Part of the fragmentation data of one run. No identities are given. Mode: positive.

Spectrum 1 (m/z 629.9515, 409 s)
611.4057:100 611.9073:74 157.0935:65 626.9300:23 612.4066:23 99.0422:18 626.4280:15 627.4274:13 115.0405:12 206.1174:11 215.1423:11 429.2766:11 371.2319:10

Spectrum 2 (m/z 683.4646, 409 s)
683.4641:100 681.1336:4 680.7975:3 681.4626:3 681.8007:1 672.4440:1 654.4340:1 157.0944:1 663.7709:1 631.4196:1 658.7706:1 672.9398:1 632.9326:1 663.4316:1 659.1041:1

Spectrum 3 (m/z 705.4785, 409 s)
705.4779:100 661.4509:52 661.9526:38 632.4286:31 632.9310:24 662.4544:18 633.4324:10 662.9564:5 703.1283:3 633.9341:3 677.4652:3 702.7939:3 703.4689:3 678.4466:2 678.1172:2 663.4564:1 678.7805:1 672.4431:1 702.4484:1 677.9623:1 157.0929:1 701.9440:1

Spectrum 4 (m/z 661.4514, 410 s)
661.4515:100 632.4290:2 632.9328:1 640.4260:1 659.1013:1

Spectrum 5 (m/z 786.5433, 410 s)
786.5431:100 757.5219:10 758.0241:7 758.5235:3 783.8760:3 783.5400:2 764.5283:2 764.1909:2 764.8625:2 784.2086:2 756.5124:1 661.4508:1 784.5414:1 757.0153:1 765.1982:1 745.1833:1 759.0244:1 661.9536:1 727.1522:1 744.8456:1 726.8146:1 761.5124:1

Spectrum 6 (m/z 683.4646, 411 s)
683.4650:100 681.1313:4 680.7980:3 681.4678:2 681.8006:2 672.4416:1 654.4303:1 157.0952:1 663.7717:1 663.4418:1 654.0974:1 664.1089:1

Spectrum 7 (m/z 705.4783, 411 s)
661.4516:100 705.4785:97 661.9526:75 662.4540:33 632.4276:15 632.9321:12 662.9557:10 633.4352:5 702.7954:5 703.1301:5 703.4657:5 677.4644:4 663.4506:3 678.4515:3 678.1154:2 672.4400:2 703.7949:2 677.9703:2 672.9451:2 633.9329:2 702.4564:2 678.7775:2

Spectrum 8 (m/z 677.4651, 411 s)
677.4644:100 632.9317:10 633.4333:7 674.1163:2 633.9332:2 632.4295:2 674.4474:2 654.0976:2 157.0927:2 648.7593:2 675.4271:1 654.4282:1 672.4414:1 673.7794:1 672.9456:1 649.0932:1 634.4406:1 675.9064:1 654.7671:1 649.4271:1 99.0419:1 674.7726:1

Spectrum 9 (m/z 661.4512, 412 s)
661.4512:100 640.4291:1

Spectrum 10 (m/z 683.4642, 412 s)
683.4643:100 681.1331:3 681.4665:3 680.7960:3 663.7725:1 663.4364:1 672.4460:1 681.8013:1 157.0928:1 672.9425:1 99.0423:1 654.4352:1 664.1018:1

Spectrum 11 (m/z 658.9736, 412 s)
655.9526:100 655.4492:83 157.0933:61 640.4291:58 656.4533:43 640.9291:42 641.4319:17 656.9556:16 215.1421:15 634.4128:13 99.0421:12 634.0767:10 429.2791:9 632.4273:9

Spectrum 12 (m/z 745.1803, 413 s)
745.1805:100 661.4514:84 661.9530:55 662.4533:23 742.4939:13 742.9991:9 741.8224:8 672.4408:8 741.4886:6 742.1569:6 662.9576:5 672.9484:5 743.4956:5 712.4852:4 743.4669:4 741.9921:3 712.9896:3 742.9026:3 673.4456:3 663.4514:2 742.4024:2 706.9904:2

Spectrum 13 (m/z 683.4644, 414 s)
683.4645:100 681.1343:4 681.4648:4 672.4423:3 680.7963:3 663.4390:2 672.9439:1 681.8055:1 157.0937:1 663.7771:1 661.4531:1 680.4216:1 680.0892:1 659.1102:1 654.4330:1 673.4494:1 654.0967:1 634.0812:1 664.1045:1

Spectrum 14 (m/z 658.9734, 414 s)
655.9532:100 640.4275:100 157.0930:92 655.4518:80 640.9291:75 656.4531:54 215.1414:31 99.0427:29 641.4324:26 634.4154:23 634.0787:17 206.1168:17 371.2314:17 656.9571:16 429.2754:15 177.0917:14 115.0405:13

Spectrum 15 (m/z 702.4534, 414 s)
661.4509:100 661.9527:80 662.4537:39 662.9554:11 700.4775:4 699.4733:3 700.1450:3 663.4557:3 672.4405:2 672.9438:2 678.4502:2 678.1186:1 673.4441:1 700.8125:1 699.9784:1 702.4526:1 663.9614:1

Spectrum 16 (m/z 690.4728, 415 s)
690.4728:100 661.4509:25 661.9531:15 662.4540:5 688.4557:3 688.1213:2 688.7901:1 687.4453:1 662.9565:1 157.0934:1 669.4488:1

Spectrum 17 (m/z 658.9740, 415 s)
640.4269:100 157.0932:98 655.9520:79 640.9305:71 655.4509:60 656.4522:33 641.4308:26 215.1412:21 99.0423:21 634.0815:20 177.0920:17 429.2763:16 634.4106:15 656.9571:13

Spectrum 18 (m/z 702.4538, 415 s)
661.4516:100 661.9529:82 662.4546:35 662.9564:10 700.4810:5 700.1437:3 699.4744:3 663.4590:3 700.8178:3 672.4413:2 699.9729:2 673.4485:2 678.1180:2 678.4485:1 672.9398:1 702.4567:1

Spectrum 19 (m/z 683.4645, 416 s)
683.4642:100 681.1315:12 680.7996:9 681.4668:7 672.4438:6 157.0931:5 681.8017:4 663.4448:4 672.9409:4 663.7805:3 659.1092:3 658.7679:3 661.4507:2 654.4423:2 661.9535:2 371.2277:1 429.2771:1 99.0432:1 625.0778:1 519.2562:1 215.1421:1 664.4445:1

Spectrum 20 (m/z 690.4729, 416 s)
690.4733:100 661.4523:11 661.9543:6 662.4548:2 688.4578:2 688.1207:1 688.7910:1 157.0936:1 662.9574:1

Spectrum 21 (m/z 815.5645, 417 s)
815.5647:100 786.5427:34 787.0444:23 787.5475:9 812.7974:3 813.5546:2 788.0488:2 813.2962:2 813.0480:2 785.5325:2 812.5451:2 764.1954:2 764.5292:2 734.5023:2 778.5253:2 661.4506:2 786.0410:2 764.8613:1 813.2244:1 690.4709:1 661.9572:1 690.9796:1

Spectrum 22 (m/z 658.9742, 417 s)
157.0935:100 640.4290:99 640.9297:72 655.9540:52 655.4496:47 641.4286:31 215.1422:31 99.0428:21 656.4543:20 371.2314:19 429.2756:16 634.4170:16

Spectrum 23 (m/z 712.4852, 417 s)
712.4855:100 688.1193:1 709.4362:1 661.4476:1 683.1103:1 682.7841:1 710.8248:1 660.9468:1 683.4636:1 660.4442:1 688.4527:1 157.0942:1 663.7726:1 709.1009:1 649.0966:1 653.4268:1 661.9537:1 709.7780:1

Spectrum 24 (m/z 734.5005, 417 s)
734.5002:100 690.4734:49 661.4520:43 690.9747:40 661.9539:33 731.8254:18 691.4760:17 732.1565:15 662.4543:15 731.4882:14 732.4885:10 691.9771:7 662.9574:5 732.8234:4 712.4717:3 712.8107:3 706.4862:2 706.9875:2 712.1375:2 692.4799:2 701.4659:2 663.4590:2

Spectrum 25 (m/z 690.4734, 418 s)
690.4732:100 661.4526:3 661.9534:2 688.4568:1 688.1218:1 688.7912:1 662.4550:1 157.0939:1 669.4508:1

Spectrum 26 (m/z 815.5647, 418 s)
815.5646:100 786.5425:16 787.0442:11 787.5479:4 812.7985:2 764.5272:2 785.5360:2 813.5519:2 813.0496:2 690.4714:1 812.5474:1 813.2980:1 786.0390:1 764.1947:1 788.0500:1 764.8615:1 690.9742:1 117.0563:1 812.8954:1 765.5223:1 765.1943:1 813.2317:1

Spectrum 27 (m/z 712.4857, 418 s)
712.4860:100 683.1255:2 688.1254:1 682.7870:1 710.8220:1 688.4567:1 157.0941:1 683.4521:1 688.7881:1 683.7869:1

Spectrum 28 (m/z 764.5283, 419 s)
764.5279:100 690.9751:32 690.4739:19 691.4764:18 761.5070:10 744.8463:7 761.1717:7 691.9771:6 745.5142:6 734.4987:6 745.1776:6 735.0045:4 762.8100:4 761.8401:3 762.4943:3 760.8394:3 735.5079:3 746.5017:3 761.7663:3 746.1705:2 745.8491:2 762.0164:2

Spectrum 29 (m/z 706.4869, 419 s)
706.4865:100 661.9517:12 662.4536:10 703.1310:7 703.4661:6 682.7846:4 683.1208:4 661.4536:3 662.9576:3 703.7986:2 702.7984:2 683.4576:2 649.0996:2 704.7817:2 688.4606:1 157.0942:1 704.1318:1 648.7684:1 683.7916:1 703.7231:1 644.0989:1 663.4581:1

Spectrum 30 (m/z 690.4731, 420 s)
690.4729:100 688.4543:1 157.0933:1 661.4504:1 688.1204:1

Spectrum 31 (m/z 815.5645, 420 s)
815.5648:100 786.5433:6 787.0443:5 787.5441:2 690.9744:2 812.7955:1 690.4727:1 813.0468:1 813.5530:1 764.5259:1 764.8671:1 812.5468:1 813.2261:1 785.5366:1 764.1935:1 765.5202:1 691.4766:1 786.0359:1 812.8936:1 765.8478:1 813.2967:1 117.0556:1

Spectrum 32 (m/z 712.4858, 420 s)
712.4861:100 683.1232:1 157.0935:1 701.4602:1 710.8271:1 683.4620:1 682.7941:1 701.9631:1 688.1169:1 709.4384:1 653.4258:1 683.7863:1 688.4590:1

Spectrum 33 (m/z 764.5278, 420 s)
764.5277:100 690.9736:40 690.4727:25 691.4756:23 691.9764:8 745.1765:6 761.5044:6 761.1704:5 744.8453:4 762.8086:3 745.5134:3 761.8356:3 760.8355:2 746.1725:2 762.0120:2 692.4792:2 762.5045:2 717.1456:2 746.4980:2 720.4991:2 734.4943:2 719.9958:2

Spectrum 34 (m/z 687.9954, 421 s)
684.9752:100 684.4731:80 685.4398:78 157.0934:50 686.4424:47 669.4506:35 669.9509:28 685.9747:17 215.1419:15 99.0425:13 206.1157:12 670.4537:11 663.4422:11 661.4494:11 429.2767:10 668.1053:10 177.0930:9 668.4390:9

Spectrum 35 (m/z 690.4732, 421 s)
690.4731:100 157.0935:1

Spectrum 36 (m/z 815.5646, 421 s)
815.5643:100 786.5432:2 690.4706:1 787.0454:1 690.9758:1 812.7942:1 813.0460:1 813.5530:1 764.5270:1 764.8635:1 691.4763:1 813.2264:1 764.1907:1 812.5393:1 786.0351:1 785.5337:1 813.2949:1 117.0559:1 765.8469:1 765.5208:1 765.1973:1 787.5497:1

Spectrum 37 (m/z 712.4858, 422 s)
712.4855:100 683.1207:3 682.7880:2 701.4651:2 701.9640:2 157.0930:1 710.8251:1 683.4593:1 709.4450:1 668.4417:1 99.0421:1 663.4421:1 653.4277:1 688.4538:1 690.4746:1 702.4670:1

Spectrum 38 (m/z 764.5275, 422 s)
764.5274:100 690.9743:46 690.4720:28 691.4771:27 691.9776:8 745.1790:5 761.5098:5 720.4975:5 719.9958:5 744.8427:4 761.1672:4 692.4764:3 761.8049:2 761.8418:2 745.5114:2 719.4916:2 735.5057:2 760.8396:2 717.1473:2 762.0181:2 762.4775:2 746.5020:2

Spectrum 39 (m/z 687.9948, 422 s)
685.4396:100 684.9746:99 157.0934:87 684.4702:86 669.4511:60 686.4413:44 669.9517:40 215.1421:25 99.0419:23 685.9753:18 663.7787:16 670.4521:15 177.0916:14 663.4455:13 371.2308:12

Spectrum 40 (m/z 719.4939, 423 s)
719.4941:100 690.4725:29 690.9742:19 717.1468:8 716.8119:6 717.4809:6 691.4740:5 717.8146:3 691.9768:1 157.0931:1 697.8011:1 697.4693:1

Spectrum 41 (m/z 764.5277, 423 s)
764.5270:100 690.9747:39 690.4723:22 691.4765:21 719.9963:10 691.9778:7 720.4989:6 745.1793:4 744.8442:3 761.4979:3 719.4915:3 761.1711:2 692.4753:2 762.1412:2 717.1420:2 735.5024:2 762.4821:2 720.9969:2 745.5162:2 716.8089:2 762.0101:2 760.8307:1

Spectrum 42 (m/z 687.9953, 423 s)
685.4395:100 157.0932:78 684.9739:78 684.4731:61 686.4439:57 669.4480:53 669.9528:41 99.0429:19 215.1423:18 670.4573:16 685.9751:16 668.4432:13 663.4434:12 663.7750:12 177.0924:12 668.1063:12 206.1173:12 158.0975:12 115.0401:11

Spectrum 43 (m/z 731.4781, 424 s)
690.4731:100 690.9749:77 691.4761:41 731.4881:19 691.9770:12 728.4956:4 692.4819:3 728.9973:3 701.9660:3 729.5009:2 701.4630:2 702.4632:2 682.7880:2 729.2407:2 683.1224:2 687.4478:1 668.4451:1 728.7664:1 707.4672:1 714.2340:1

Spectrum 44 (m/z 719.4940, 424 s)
719.4937:100 690.4720:15 690.9740:9 717.1467:6 716.8109:5 717.4805:4 691.4753:3 717.8156:2 691.9778:1 157.0931:1

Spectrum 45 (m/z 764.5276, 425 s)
764.5268:100 690.9738:28 690.4716:17 691.4753:16 719.9970:13 720.4971:9 691.9774:6 719.4921:5 744.8447:3 745.1798:3 717.1470:3 761.5037:3 735.5108:3 721.0000:3 716.8116:3 761.1711:2 745.5153:2 762.5056:2 762.8081:2 760.8334:2 761.8317:2 692.4807:2

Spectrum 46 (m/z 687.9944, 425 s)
685.4380:100 686.4422:53 157.0936:51 684.9729:44 684.4718:38 669.4516:32 669.9540:24 215.1409:14 99.0420:13 670.4532:10 668.1144:10 668.4464:10 177.0916:9 371.2301:8 429.2745:8 663.4415:8 685.9773:8 206.1168:7

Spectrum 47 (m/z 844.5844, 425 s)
844.5848:100 815.5644:40 816.0657:31 816.5671:12 817.0690:3 814.5513:3 783.5388:3 842.5746:3 783.8735:3 815.0587:2 690.4730:2 764.5249:2 719.9944:2 764.8637:2 690.9756:2 763.5163:2 719.4928:2 842.9134:2 807.5416:2 785.1931:2 842.2391:2 784.2117:2

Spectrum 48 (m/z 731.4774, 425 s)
690.4725:100 690.9738:83 691.4754:37 731.4872:25 691.9756:14 728.9952:5 728.4916:5 729.4940:4 729.2348:4 701.4603:3 692.4781:3 702.4696:3 728.7339:3 707.8038:2 668.1172:2 682.7893:2 707.4738:2 702.1327:2 683.1209:2 687.4462:2 702.7998:2 683.4544:2

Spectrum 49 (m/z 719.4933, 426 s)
719.4937:100 690.4727:5 717.1451:5 716.8107:4 717.4801:4 690.9742:3 717.8144:2 691.4755:1 157.0928:1

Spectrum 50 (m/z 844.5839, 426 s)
844.5846:100 815.5627:25 816.0651:19 816.5688:9 814.5499:3 783.8737:2 764.5255:2 842.5739:2 719.4913:2 815.0588:2 817.0687:2 719.9971:2 783.5382:2 784.2090:2 785.1927:2 799.5371:1 784.8625:1 842.2378:1 785.5262:1 764.1885:1 763.5176:1 784.5419:1

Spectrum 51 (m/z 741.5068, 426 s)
741.5067:100 717.1492:5 739.7485:4 716.8113:4 739.9954:3 739.4904:3 717.4810:3 683.1217:1 157.0931:1 682.7882:1 717.8144:1 738.4839:1 738.8054:1 683.4618:1 737.8279:1 683.7902:1 718.1563:1 739.1361:1 738.6996:1 678.1149:1 739.8439:1 689.9662:1

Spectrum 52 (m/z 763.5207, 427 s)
763.5199:100 719.4938:82 719.9954:70 720.4960:35 690.4725:34 690.9735:29 691.4753:14 720.9974:10 761.1720:7 760.8333:6 745.1794:5 717.1489:5 761.5028:5 691.9786:4 702.4697:4 716.8058:4 717.4822:4 702.1349:3 744.8448:3 745.5109:3 735.5015:3 721.4998:3

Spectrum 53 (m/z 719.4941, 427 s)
719.4937:100 717.1453:3 716.8104:3 717.4813:2 717.8144:1 690.4717:1 690.9750:1 157.0929:1

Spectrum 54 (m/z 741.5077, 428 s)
741.5063:100 717.1451:4 739.9984:4 739.7465:3 716.8104:3 739.4927:3 717.4817:2 717.8127:1 738.4661:1 157.0923:1 683.1302:1 682.7925:1 712.4745:1 678.4523:1 738.8049:1 738.1362:1 693.1230:1 692.7872:1 697.4628:1 739.1339:1 678.7935:1 730.4863:1

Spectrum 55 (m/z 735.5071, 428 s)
735.5065:100 731.8214:12 732.1564:8 690.9719:8 732.4891:7 691.4734:5 717.1431:4 716.8102:4 732.8210:4 717.4800:3 678.4497:3 690.4724:3 733.4612:2 733.1287:2 733.8000:2 691.9792:2 687.4528:2 157.0934:2 678.7925:2 683.1247:1 687.7855:1 673.1086:1

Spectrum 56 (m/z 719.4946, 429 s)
719.4942:100 717.1459:2 716.8123:1 717.4794:1 157.0933:1 717.8145:1

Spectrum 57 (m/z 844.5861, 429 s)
844.5853:100 815.5642:5 816.0659:4 719.9958:2 719.4936:2 785.1946:2 842.5768:2 783.8743:1 816.5696:1 784.8634:1 814.5550:1 783.5406:1 785.5288:1 764.5272:1 784.2095:1 785.8607:1 720.4962:1 117.0559:1 842.9166:1 799.8702:1 799.5361:1 764.1929:1

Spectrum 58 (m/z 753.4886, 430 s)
719.4942:100 719.9961:90 720.4981:46 751.1720:36 751.5060:31 750.8368:29 750.0212:21 720.9988:16 751.8396:14 750.5178:9 749.5200:6 721.4995:5 751.0142:3 750.7548:3 751.2527:2 713.4910:2 731.4847:2 736.5031:1 702.8045:1 736.8295:1 702.1375:1 736.1628:1

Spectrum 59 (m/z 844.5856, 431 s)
844.5856:100 815.5626:2 719.4948:2 719.9959:2 816.0669:2 785.1964:2 784.8621:1 785.5302:1 783.5399:1 783.8768:1 842.5751:1 764.5279:1 784.2083:1 720.4984:1 842.2403:1 175.1057:1 814.5542:1 799.8701:1 785.8647:1 764.1892:1 764.8615:1 784.5414:1

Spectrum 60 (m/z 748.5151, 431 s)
748.5151:100 719.4941:37 719.9962:23 720.4955:7 745.1793:6 745.5125:5 744.8452:3 745.8463:2 720.9981:2 746.1741:2 746.4976:1 157.0931:1 746.8311:1 702.4724:1 702.1368:1 702.8078:1 687.7905:1 721.4929:1 717.4776:1

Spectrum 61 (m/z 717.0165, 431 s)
713.9949:100 157.0933:76 713.4944:76 714.4947:69 698.4701:35 714.9917:25 698.9727:24 714.2299:22 715.4848:20 215.1411:20 99.0420:19 177.0924:18 715.2202:16 206.1160:15 715.1541:14 687.4573:13 714.8164:11 115.0406:11

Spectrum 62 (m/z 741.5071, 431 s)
741.5065:100 739.7471:8 739.9944:7 739.4922:5 716.8080:4 717.1459:4 157.0934:4 717.4800:3 683.1248:2 738.4653:2 683.4583:2 730.4841:2 717.8160:2 712.1415:2 738.8003:2 687.7932:1 712.4760:1 721.4876:1 688.1240:1 737.8339:1 730.9885:1 682.7913:1

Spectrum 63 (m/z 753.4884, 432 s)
719.4941:100 719.9958:85 720.4974:46 750.0212:40 751.1697:34 750.8350:29 751.5037:28 750.5221:17 720.9980:16 749.5178:14 751.8386:12 751.0150:5 721.4995:5 750.7563:3 736.1619:2 751.2533:2 697.4664:1 736.8287:1 749.0181:1 702.1318:1 702.4717:1 731.8167:1

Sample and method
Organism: Paenibacillus
Acquired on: impact HD
Preparation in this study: Culture extracts by C18 SPE eluted with methanol; UltiMate 3000 UPLC, Kinetex C18 column (50x2.1 mm), Bruker maXis Impact Q-TOF, ESI positive mode.
Treatment: no additive
Time: 96 h
Material: bacterial culture extract
Medium: BHI
Study: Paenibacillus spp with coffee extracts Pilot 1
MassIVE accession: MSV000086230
